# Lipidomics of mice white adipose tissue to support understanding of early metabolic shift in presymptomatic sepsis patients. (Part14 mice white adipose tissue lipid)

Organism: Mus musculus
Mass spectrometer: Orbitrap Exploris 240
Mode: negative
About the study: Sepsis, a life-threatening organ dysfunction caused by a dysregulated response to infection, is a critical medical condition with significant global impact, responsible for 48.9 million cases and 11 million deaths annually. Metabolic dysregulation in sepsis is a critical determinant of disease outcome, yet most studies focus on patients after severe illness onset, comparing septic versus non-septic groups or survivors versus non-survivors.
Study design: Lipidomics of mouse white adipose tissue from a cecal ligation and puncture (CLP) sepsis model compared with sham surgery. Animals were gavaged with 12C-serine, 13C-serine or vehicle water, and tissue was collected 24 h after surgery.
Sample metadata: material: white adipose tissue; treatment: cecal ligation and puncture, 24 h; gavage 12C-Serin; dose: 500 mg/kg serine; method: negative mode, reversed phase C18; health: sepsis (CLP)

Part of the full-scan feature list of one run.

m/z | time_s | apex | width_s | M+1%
206.973 | 617 | 3.7e6 | 18 | 5
898.578 | 617 | 1.5e6 | 11 | 49
875.145 | 617 | 1.4e6 | 8 | 86
1025.161 | 622 | 4.0e6 | 9 | 98
750.325 | 624 | 1.6e6 | 9 | 43
743.139 | 634 | 4.6e6 | 10 | 69
1098.215 | 634 | 4.1e6 | 15 | -
817.157 | 634 | 1.1e6 | 9 | 65
223.028 | 636 | 7.1e6 | 9 | -
1016.224 | 636 | 4.8e6 | 10 | -
1042.242 | 636 | 2.7e6 | 12 | -
202.079 | 636 | 2.6e6 | 12 | -
1045.241 | 636 | 1.4e6 | 12 | 70
1093.240 | 636 | 1.3e6 | 12 | 86
1025.252 | 637 | 4.8e7 | 9 | 97
313.078 | 637 | 1.1e7 | 9 | 21
239.060 | 637 | 9.2e6 | 10 | -
1017.222 | 637 | 5.6e6 | 11 | 64
1015.224 | 637 | 4.5e6 | 11 | -
387.097 | 637 | 3.5e6 | 9 | 34
297.047 | 637 | 1.3e6 | 10 | 25
1051.249 | 637 | 1.3e6 | 10 | 86
766.539 | 637 | 7.6e6 | 10 | 44
1116.139 | 637 | 6.5e6 | 18 | 68
1114.140 | 637 | 5.5e6 | 17 | -
1124.170 | 637 | 3.1e6 | 14 | 97
1109.108 | 637 | 2.5e6 | 19 | -
1099.214 | 637 | 2.2e6 | 16 | 53
240.058 | 637 | 1.4e6 | 8 | 13
1107.110 | 638 | 4.6e6 | 19 | -
1043.243 | 638 | 2.5e6 | 12 | 95
1095.216 | 639 | 7.4e6 | 16 | 88
742.539 | 639 | 1.3e6 | 13 | 57
1106.110 | 640 | 6.2e6 | 19 | -
1108.108 | 640 | 3.8e6 | 19 | -
1115.141 | 641 | 5.5e6 | 18 | -
1110.106 | 641 | 1.4e6 | 19 | -
1104.112 | 641 | 4.3e6 | 19 | 94
206.973 | 662 | 2.2e6 | 148 | -
705.512 | 662 | 1.3e6 | 9 | 45
776.340 | 662 | 2.0e6 | 14 | 45
742.539 | 665 | 4.2e6 | 11 | 45
988.046 | 691 | 1.5e6 | 11 | 66
986.048 | 691 | 1.2e6 | 11 | 87
750.544 | 724 | 1.4e6 | 13 | -
1044.127 | 759 | 2.5e6 | 12 | 86
1035.230 | 759 | 1.9e6 | 12 | 84
1046.125 | 760 | 3.5e6 | 13 | 73
1054.155 | 760 | 1.7e6 | 12 | 90
1036.096 | 760 | 1.3e6 | 14 | 77
832.607 | 766 | 1.3e6 | 16 | 51
1100.088 | 773 | 1.3e6 | 12 | -
1092.058 | 773 | 1.1e6 | 10 | 80
1011.200 | 776 | 1.6e6 | 13 | 90
1092.058 | 785 | 1.2e6 | 4 | 65
1100.088 | 786 | 2.0e6 | 5 | 86
1028.191 | 786 | 1.6e6 | 3 | 82
1003.170 | 787 | 1.3e6 | 6 | 73
1001.171 | 787 | 1.1e6 | 6 | 98
1079.188 | 787 | 2.0e6 | 6 | 96
1140.155 | 787 | 1.3e6 | 5 | 101
878.144 | 787 | 1.1e6 | 6 | -
752.341 | 789 | 2.0e6 | 3 | 40
681.512 | 790 | 1.5e6 | 4 | 40
593.122 | 791 | 1.6e6 | 4 | 49
1189.159 | 791 | 3.5e6 | 8 | -
1099.271 | 793 | 1.4e8 | 3 | 100
223.028 | 793 | 3.9e7 | 4 | -
313.078 | 793 | 1.6e7 | 4 | 22
1091.241 | 793 | 1.0e7 | 5 | 82
1089.242 | 793 | 7.9e6 | 5 | 106
225.025 | 793 | 3.9e6 | 3 | -
1117.271 | 793 | 3.6e6 | 4 | 86
297.047 | 793 | 3.6e6 | 3 | -
1116.264 | 793 | 3.1e6 | 5 | -
1168.259 | 793 | 2.7e6 | 5 | -
1167.257 | 793 | 2.1e6 | 6 | -
1126.269 | 793 | 1.5e6 | 3 | 74
1125.267 | 793 | 1.2e6 | 3 | -
239.060 | 793 | 4.5e7 | 4 | -
202.079 | 793 | 9.9e6 | 5 | 9
387.097 | 793 | 6.3e6 | 4 | 39
1071.167 | 793 | 6.0e6 | 6 | 93
224.027 | 793 | 5.4e6 | 3 | 11
240.058 | 793 | 4.9e6 | 5 | 13
1169.239 | 793 | 4.8e6 | 5 | 98
241.056 | 793 | 4.4e6 | 4 | -
1180.126 | 793 | 4.2e6 | 7 | 80
1115.210 | 793 | 4.0e6 | 5 | 81
203.087 | 793 | 3.3e6 | 4 | -
1178.123 | 793 | 2.4e6 | 5 | 89
965.194 | 794 | 2.5e7 | 5 | 91
1025.161 | 794 | 1.1e7 | 8 | 89
875.145 | 795 | 9.4e6 | 4 | 79
1188.159 | 795 | 3.3e6 | 8 | -
893.155 | 795 | 1.9e6 | 7 | -
803.105 | 795 | 1.8e6 | 5 | 81
895.154 | 795 | 1.4e6 | 6 | 55
1190.157 | 795 | 4.4e6 | 8 | 70
744.554 | 795 | 4.0e6 | 5 | 46
